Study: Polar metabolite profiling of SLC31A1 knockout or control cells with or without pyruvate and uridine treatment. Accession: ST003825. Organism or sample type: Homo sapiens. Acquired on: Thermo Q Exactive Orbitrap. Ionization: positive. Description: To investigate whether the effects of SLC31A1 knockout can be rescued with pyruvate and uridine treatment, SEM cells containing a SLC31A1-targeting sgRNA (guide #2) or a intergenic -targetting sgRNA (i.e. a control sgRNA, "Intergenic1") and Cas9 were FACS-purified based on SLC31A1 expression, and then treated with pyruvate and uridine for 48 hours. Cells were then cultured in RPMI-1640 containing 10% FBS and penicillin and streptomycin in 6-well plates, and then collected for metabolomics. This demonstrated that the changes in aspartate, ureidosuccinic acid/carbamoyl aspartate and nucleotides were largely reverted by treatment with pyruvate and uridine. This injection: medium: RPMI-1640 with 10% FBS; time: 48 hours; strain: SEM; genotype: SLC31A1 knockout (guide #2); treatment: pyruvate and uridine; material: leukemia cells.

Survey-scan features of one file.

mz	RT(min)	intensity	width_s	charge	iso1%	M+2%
182.190	0.82	9.7e4	66	-	-	-
385.273	1.46	1.2e5	9	1	37	-
577.517	1.49	2.1e5	11	1	42	-
909.541	1.49	2.0e5	9	1	60	-
885.541	1.49	2.0e5	11	1	84	-
884.537	1.49	1.6e5	8	-	-	-
339.288	1.49	9.5e4	9	-	-	-
87.838	1.49	7.7e4	6	-	-	-
336.325	1.49	7.7e4	8	-	-	-
862.550	1.49	5.6e4	8	-	-	-
860.532	1.49	5.6e4	6	-	-	-
907.527	1.49	4.3e4	8	-	-	-
866.580	1.49	4.3e4	6	-	-	-
771.507	1.49	3.8e4	6	-	-	-
885.361	1.51	4.1e5	10	1	42	-
918.367	1.51	3.6e5	9	1	73	-
814.555	1.51	3.2e5	10	1	64	-
625.515	1.51	2.4e5	8	1	44	-
876.552	1.51	1.7e5	10	-	-	-
901.338	1.51	1.7e5	9	1	54	-
930.603	1.51	1.5e5	9	-	-	-
886.396	1.51	1.5e5	6	-	-	-
100.509	1.51	1.4e5	9	-	-	-
605.549	1.51	1.4e5	12	-	-	-
721.501	1.51	1.4e5	15	-	-	-
603.534	1.51	1.3e5	13	-	-	-
932.618	1.51	1.3e5	10	-	-	-
928.587	1.51	9.2e4	8	-	-	-
810.523	1.51	9.0e4	9	-	-	-
864.568	1.51	6.9e4	22	-	-	-
599.503	1.51	5.5e4	6	-	-	-
577.308	1.51	5.3e4	6	-	-	-
762.521	1.54	4.1e5	12	1	47	63
680.473	1.54	4.1e5	12	1	45	-
674.280	1.54	3.7e5	10	1	32	-
663.451	1.54	3.3e5	12	1	55	-
90.065	1.54	3.1e5	6	-	-	-
654.329	1.54	3.1e5	10	1	34	-
880.582	1.54	2.8e5	10	1	57	-
691.307	1.54	1.7e5	7	-	-	-
869.365	1.54	1.5e5	9	1	37	-
676.295	1.54	1.3e5	10	-	-	-
774.534	1.54	1.3e5	9	-	-	-
536.504	1.54	1.2e5	7	-	-	-
87.621	1.54	1.1e5	12	-	-	-
81.504	1.54	9.8e4	12	-	-	-
629.191	1.54	9.7e4	6	-	-	-
85.170	1.54	9.0e4	4	-	-	-
776.548	1.56	2.9e5	10	1	48	-
684.196	1.56	2.8e5	7	1	55	55
85.394	1.56	2.2e5	28	-	-	-
190.050	1.56	2.1e5	28	-	-	-
722.506	1.56	2.0e5	10	-	-	-
502.040	1.56	1.9e5	19	-	-	-
610.179	1.56	1.6e5	9	1	43	-
520.508	1.56	1.6e5	10	-	-	-
818.564	1.56	1.6e5	9	1	47	-
628.190	1.56	1.4e5	7	-	-	-
717.521	1.56	1.4e5	24	-	-	-
371.100	1.56	1.2e5	13	-	-	-
703.208	1.56	8.7e4	7	-	-	-
758.213	1.56	7.4e4	9	-	-	-
748.517	1.58	4.4e5	10	1	50	-
742.534	1.58	4.3e5	10	1	38	-
822.595	1.58	4.3e5	12	1	46	-
818.600	1.58	4.2e5	16	1	63	-
804.548	1.58	3.9e5	12	1	69	-
312.325	1.58	3.9e5	13	1	27	-
780.582	1.58	3.8e5	46	1	56	-
90.177	1.58	3.5e5	16	-	-	-
457.303	1.58	3.3e5	7	-	-	-
84.507	1.58	3.3e5	6	-	-	-
89.953	1.58	3.2e5	12	-	-	-
690.536	1.58	3.0e5	15	1	41	-
882.595	1.58	2.8e5	10	1	48	-
87.175	1.58	2.8e5	15	-	-	-
105.033	1.58	2.7e5	4	-	-	-
84.396	1.58	2.5e5	6	-	-	-
87.062	1.58	2.4e5	9	-	-	-
778.530	1.58	2.2e5	6	1	39	-
446.991	1.58	2.1e5	6	-	-	-
466.174	1.58	2.0e5	9	-	-	-
380.336	1.58	2.0e5	22	-	-	-
820.579	1.58	1.9e5	15	1	63	-
878.563	1.58	1.9e5	10	-	-	-
449.348	1.58	1.8e5	12	-	-	-
92.732	1.58	1.8e5	12	-	-	-
92.508	1.58	1.8e5	9	-	-	-
728.517	1.58	1.8e5	13	1	44	-
738.539	1.58	1.8e5	19	1	48	-
89.618	1.58	1.8e5	9	-	-	-
87.734	1.58	1.7e5	10	-	-	-
554.172	1.58	1.7e5	9	-	-	-
392.253	1.58	1.7e5	21	-	-	-
89.840	1.58	1.7e5	13	-	-	-
92.956	1.58	1.5e5	12	-	-	-
846.590	1.58	1.4e5	10	-	-	-
88.288	1.58	1.4e5	18	-	-	-
409.279	1.58	1.3e5	13	-	-	-
764.550	1.58	1.3e5	10	-	-	-
82.951	1.58	1.3e5	31	-	-	-
692.515	1.58	1.3e5	22	-	-	-
802.623	1.58	1.3e5	61	-	-	-
85.398	1.58	1.2e5	16	-	-	-
702.207	1.58	1.1e5	10	3	131	-
88.512	1.58	1.1e5	28	-	-	-
92.844	1.58	1.1e5	10	-	-	-
85.505	1.58	1.1e5	28	-	-	-
86.950	1.58	1.0e5	18	-	-	-
81.170	1.58	1.0e5	13	-	-	-
80.502	1.58	9.6e4	16	-	-	-
93.068	1.58	7.8e4	9	-	-	-
90.401	1.58	6.6e4	10	-	-	-
824.610	1.61	2.8e5	15	1	64	-
556.439	1.61	2.8e5	9	-	-	-
424.362	1.61	2.8e5	10	-	-	-
600.467	1.61	2.7e5	10	-	-	-
512.415	1.61	2.6e5	12	-	-	-
776.572	1.61	2.5e5	12	1	60	-
308.279	1.61	2.5e5	9	-	-	-
644.490	1.61	2.4e5	10	-	-	-
742.570	1.61	2.4e5	16	1	35	-
688.515	1.61	2.1e5	12	-	-	-
470.067	1.61	1.9e5	21	-	-	-
84.731	1.61	1.8e5	24	-	-	-
355.223	1.61	1.7e5	7	-	-	-
884.608	1.61	1.5e5	18	1	69	-
354.284	1.61	1.4e5	12	-	-	-
78.173	1.61	1.4e5	16	-	-	-
81.392	1.61	1.4e5	21	-	-	-
749.576	1.61	1.4e5	28	-	-	-
90.290	1.61	1.4e5	27	-	-	-
886.622	1.61	1.3e5	12	-	-	-
84.283	1.61	1.3e5	21	-	-	-
888.639	1.61	1.2e5	18	-	-	-
714.537	1.61	1.2e5	12	-	-	-
351.236	1.61	1.2e5	12	-	-	-
738.503	1.61	1.1e5	9	-	-	-
816.583	1.61	9.0e4	10	-	-	-
82.727	1.61	8.1e4	25	-	-	-
319.283	1.61	8.0e4	6	-	-	-
85.174	1.61	7.5e4	6	-	-	-
193.134	1.61	7.2e4	13	-	-	-
105.033	1.63	4.0e5	10	-	-	-
329.004	1.63	3.9e5	10	-	-	-
327.007	1.63	3.9e5	9	-	-	-
720.547	1.63	3.6e5	24	1	59	-
81.505	1.63	3.4e5	13	-	-	-
275.112	1.63	3.1e5	6	-	-	-
87.397	1.63	2.4e5	31	-	-	-
716.517	1.63	2.4e5	18	-	-	-
305.268	1.63	1.5e5	13	-	-	-
322.294	1.63	1.4e5	13	-	-	-
343.186	1.63	1.4e5	21	-	-	-
293.174	1.63	1.2e5	21	-	-	-
352.320	1.63	1.2e5	49	-	-	-
664.525	1.63	1.1e5	16	-	-	-
650.435	1.63	1.0e5	12	-	-	-
79.840	1.63	7.9e4	18	-	-	-
81.617	1.63	7.7e4	10	-	-	-
85.842	1.63	7.4e4	12	-	-	-
98.984	1.63	6.9e4	7	-	-	-
86.066	1.63	6.4e4	7	-	-	-
822.631	1.66	3.5e5	31	1	57	-
294.226	1.66	3.4e5	15	-	-	-
354.247	1.66	3.1e5	12	-	-	-
277.200	1.66	2.6e5	12	-	-	-
468.388	1.66	2.4e5	12	-	-	-
864.637	1.66	2.2e5	27	1	52	-
291.252	1.66	2.2e5	12	-	-	-
387.192	1.66	1.8e5	9	-	-	-
184.069	1.66	1.7e5	25	-	-	-
255.122	1.66	1.6e5	9	-	-	-
78.503	1.66	1.4e5	18	-	-	-
237.112	1.66	1.3e5	22	-	-	-
277.237	1.66	1.3e5	10	-	-	-
81.618	1.66	1.2e5	31	-	-	-
209.117	1.66	1.2e5	28	-	-	-
415.210	1.66	1.1e5	28	-	-	-
678.465	1.66	1.0e5	7	-	-	-
690.500	1.66	1.0e5	12	-	-	-
267.195	1.66	9.8e4	9	-	-	-
692.552	1.68	3.2e5	27	1	45	-
310.221	1.68	3.0e5	12	-	-	-
264.159	1.68	2.9e5	16	-	-	-
678.499	1.68	2.7e5	12	-	-	-
760.504	1.68	2.3e5	30	-	-	-
296.206	1.68	1.9e5	13	-	-	-
101.059	1.68	1.5e5	37	-	-	-
764.594	1.68	1.5e5	53	-	-	-
412.289	1.68	1.3e5	9	-	-	-
123.080	1.68	1.3e5	49	-	-	-
195.138	1.68	1.1e5	46	-	-	-
277.127	1.68	1.0e5	7	-	-	-
340.231	1.68	1.0e5	22	-	-	-
82.955	1.68	9.6e4	33	-	-	-
269.211	1.68	9.5e4	30	-	-	-
243.183	1.68	9.4e4	6	-	-	-
77.038	1.68	9.0e4	19	-	-	-
720.583	1.71	4.2e5	52	-	-	-
384.294	1.71	4.0e5	10	-	-	-
279.180	1.71	3.9e5	9	-	-	-
78.174	1.71	3.8e5	18	-	-	-
239.128	1.71	3.1e5	12	-	-	-
801.613	1.71	2.9e5	24	-	-	-
840.635	1.71	2.7e5	49	-	-	-
209.153	1.71	1.9e5	43	-	-	-
78.285	1.71	1.6e5	21	-	-	-
84.618	1.71	1.6e5	32	-	-	-
125.000	1.71	1.3e5	25	-	-	-
717.585	1.71	1.3e5	33	-	-	-
367.267	1.71	1.2e5	10	-	-	-
294.263	1.71	1.2e5	9	-	-	-
269.138	1.71	1.1e5	7	-	-	-
181.122	1.71	9.8e4	37	-	-	-
825.651	1.71	9.5e4	49	-	-	-
255.159	1.71	7.5e4	19	-	-	-
85.393	1.71	7.3e4	15	-	-	-
689.552	1.73	2.3e5	15	-	-	-
265.164	1.73	1.3e5	46	-	-	-
326.253	1.76	3.5e5	13	-	-	-
268.212	1.76	8.5e4	13	-	-	-
282.190	1.76	7.2e4	15	-	-	-
522.355	1.78	4.3e5	12	1	31	-
207.159	1.78	1.7e5	33	-	-	-
358.367	1.78	1.4e5	37	-	-	-
482.323	1.78	1.4e5	10	-	-	-
729.587	1.78	1.2e5	16	-	-	-
235.154	1.78	8.4e4	9	-	-	-
312.114	1.78	7.2e4	33	-	-	-
139.075	1.78	6.7e4	10	-	-	-
731.601	1.81	2.2e5	43	1	39	-
87.734	1.81	1.9e5	16	-	-	-
312.237	1.81	1.8e5	13	-	-	-
721.587	1.81	1.7e5	46	-	-	-
841.639	1.81	1.3e5	55	-	-	-
810.674	1.81	1.0e5	33	-	-	-
777.553	1.81	9.4e4	36	-	-	-
508.375	1.81	8.3e4	9	-	-	-
564.356	1.83	3.9e5	12	1	34	-
87.623	1.83	3.8e5	21	-	-	-
442.036	1.83	3.2e5	24	-	-	-
608.384	1.83	2.5e5	12	1	31	-
652.408	1.83	1.8e5	10	-	-	-
91.054	1.83	1.3e5	18	-	-	-
776.602	1.83	1.2e5	49	-	-	-
281.195	1.85	1.2e5	30	-	-	-
227.212	1.85	8.1e4	91	-	-	-
242.175	1.85	6.5e4	33	-	-	-
728.552	1.88	9.4e4	40	-	-	-
774.534	1.88	7.2e4	16	-	-	-
292.109	1.88	6.2e4	7	-	-	-
730.569	1.90	1.5e5	55	-	-	-
336.310	1.90	6.0e4	9	-	-	-
424.026	1.90	5.9e4	16	-	-	-
501.114	1.93	1.8e5	21	-	-	-
702.534	1.93	1.2e5	33	-	-	-
306.125	1.93	8.3e4	22	-	-	-
101.071	1.93	7.5e4	37	-	-	-
87.623	1.95	3.8e5	33	-	-	-
816.638	1.95	2.4e5	55	1	46	26
87.734	1.95	2.0e5	33	-	-	-
811.662	1.95	1.8e5	52	-	-	-
517.330	1.95	9.9e4	30	-	-	-
278.094	1.95	9.7e4	16	-	-	-
972.726	1.95	9.0e4	49	-	-	-
297.133	1.95	7.4e4	37	-	-	-
290.269	1.95	6.1e4	18	-	-	-
214.180	1.98	1.8e5	61	-	-	-
842.652	1.98	1.3e5	55	1	60	-
487.099	1.98	1.1e5	45	-	-	-
755.567	1.98	1.0e5	47	-	-	-
254.211	1.98	7.3e4	21	-	-	-
258.206	1.98	6.0e4	10	-	-	-
211.169	2.00	1.3e5	51	-	-	-
648.625	2.00	1.0e5	39	-	-	-
866.653	2.00	7.9e4	36	-	-	-
249.169	2.00	7.0e4	15	-	-	-
785.645	2.00	6.9e4	25	-	-	-
473.082	2.03	2.0e5	21	-	-	-
378.986	2.03	1.9e5	24	-	-	-
91.054	2.03	1.6e5	19	-	-	-
373.060	2.03	1.3e5	42	-	-	-
90.177	2.03	9.8e4	21	-	-	-
252.060	2.03	6.7e4	7	-	-	-
367.267	2.03	6.3e4	12	-	-	-
731.573	2.03	6.0e4	21	-	-	-
380.162	2.05	3.5e5	33	-	-	-
352.131	2.05	3.5e5	40	-	-	-
250.063	2.05	2.0e5	18	-	-	-
192.138	2.05	1.5e5	36	-	-	-
217.107	2.05	1.1e5	39	-	-	-
307.110	2.05	1.0e5	40	-	-	-
189.069	2.05	1.0e5	18	-	-	-
310.110	2.05	7.1e4	22	-	-	-
258.170	2.05	7.0e4	12	-	-	-
330.336	2.05	6.9e4	6	-	-	-
139.075	2.05	6.8e4	16	-	-	-
269.138	2.05	6.7e4	22	-	-	-
346.155	2.05	6.2e4	9	-	-	-
186.149	2.05	6.1e4	24	-	-	-
256.227	2.05	5.4e4	13	-	-	-
357.087	2.08	3.9e5	37	1	25	-
309.126	2.08	3.4e5	27	-	-	-
356.013	2.08	1.9e5	22	-	-	-
162.038	2.08	1.7e5	34	-	-	-
114.037	2.08	1.3e5	36	-	-	-
403.123	2.08	1.1e5	33	-	-	-
223.117	2.08	1.0e5	27	-	-	-
285.094	2.08	1.0e5	72	-	-	-
220.133	2.08	8.8e4	22	-	-	-
241.170	2.08	8.3e4	16	-	-	-
464.281	2.08	6.7e4	16	-	-	-
281.139	2.08	6.2e4	18	-	-	-
393.158	2.10	2.3e5	49	-	-	-
380.035	2.10	2.1e5	25	-	-	-
163.133	2.10	1.5e5	37	-	-	-
302.243	2.10	1.2e5	28	-	-	-
200.164	2.10	9.6e4	75	-	-	-
236.149	2.10	9.0e4	42	-	-	-
209.092	2.10	8.1e4	78	-	-	-
198.185	2.13	2.5e5	22	-	-	-
161.046	2.13	2.2e5	40	-	-	-
216.196	2.13	1.9e5	18	-	-	-
180.175	2.13	1.5e5	21	-	-	-
240.143	2.13	1.2e5	39	-	-	-
193.159	2.13	1.2e5	37	-	-	-
208.169	2.13	1.1e5	43	-	-	-
252.098	2.13	9.1e4	19	-	-	-
181.159	2.13	8.8e4	12	-	-	-
320.069	2.13	7.9e4	21	-	-	-
191.143	2.13	6.0e4	10	-	-	-
255.159	2.13	5.7e4	12	-	-	-
450.320	2.15	1.6e5	15	-	-	-
163.148	2.15	1.0e5	30	-	-	-
414.298	2.15	7.6e4	10	-	-	-
227.164	2.15	7.6e4	18	-	-	-
272.185	2.15	6.3e4	34	-	-	-
343.294	2.18	1.2e5	27	-	-	-
451.062	2.18	1.1e5	16	-	-	-
517.120	2.18	1.1e5	31	-	-	-
432.308	2.18	1.0e5	12	-	-	-
371.226	2.18	1.0e5	27	-	-	-
230.175	2.20	2.8e5	12	-	-	-
236.047	2.20	1.9e5	16	-	-	-
516.008	2.20	1.2e5	10	-	-	-
210.170	2.20	9.2e4	16	-	-	-
179.091	2.20	9.1e4	15	-	-	-
144.138	2.20	8.6e4	82	-	-	-
196.118	2.20	7.1e4	10	-	-	-
117.091	2.20	6.8e4	16	-	-	-
158.096	2.20	6.1e4	6	-	-	-
179.107	2.20	5.7e4	13	-	-	-
122.096	2.23	2.6e5	45	-	-	-
427.094	2.23	2.3e5	10	-	-	-
327.200	2.23	1.9e5	22	-	-	-
166.050	2.23	1.6e5	13	-	-	-
183.101	2.23	1.1e5	37	-	-	-
206.092	2.23	9.5e4	36	-	-	-
155.107	2.23	9.0e4	43	-	-	-
248.103	2.23	8.5e4	33	-	-	-
251.175	2.23	6.6e4	9	-	-	-
120.081	2.23	6.5e4	13	-	-	-
224.029	2.25	2.5e5	10	-	-	-
180.102	2.25	2.3e5	33	-	-	-
223.154	2.25	1.7e5	19	-	-	-
219.057	2.25	1.5e5	21	-	-	-
219.113	2.25	1.1e5	16	-	-	-
274.274	2.25	9.7e4	49	-	-	-
156.138	2.25	9.5e4	61	-	-	-
202.086	2.25	9.2e4	12	-	-	-
267.180	2.25	9.0e4	10	-	-	-
152.107	2.25	7.5e4	36	-	-	-
485.082	2.25	7.2e4	12	-	-	-
822.594	2.25	6.6e4	9	-	-	-
438.168	2.25	6.1e4	12	-	-	-
196.097	2.28	2.7e5	21	-	-	-
151.087	2.28	2.6e5	39	-	-	-
432.084	2.28	1.8e5	10	-	-	-
181.086	2.28	1.2e5	30	-	-	-
336.064	2.28	1.2e5	10	-	-	-
216.159	2.28	1.2e5	16	-	-	-
302.195	2.28	1.1e5	16	-	-	-
179.128	2.28	1.0e5	13	-	-	-
209.138	2.28	1.0e5	37	-	-	-
749.613	2.28	9.7e4	60	-	-	-
322.102	2.28	9.5e4	39	-	-	-
313.966	2.28	9.0e4	9	-	-	-
164.074	2.28	8.3e4	19	-	-	-
158.117	2.28	7.9e4	66	-	-	-
760.504	2.28	7.8e4	13	-	-	-
135.101	2.28	7.6e4	24	-	-	-
165.102	2.28	7.0e4	30	-	-	-
774.533	2.28	6.5e4	9	-	-	-
812.668	2.28	5.8e4	12	-	-	-
198.149	2.30	3.1e5	13	-	-	-
133.076	2.30	2.7e5	13	-	-	-
528.180	2.30	2.7e5	7	-	-	-
446.991	2.30	2.2e5	9	-	-	-
338.097	2.30	2.2e5	12	-	-	-
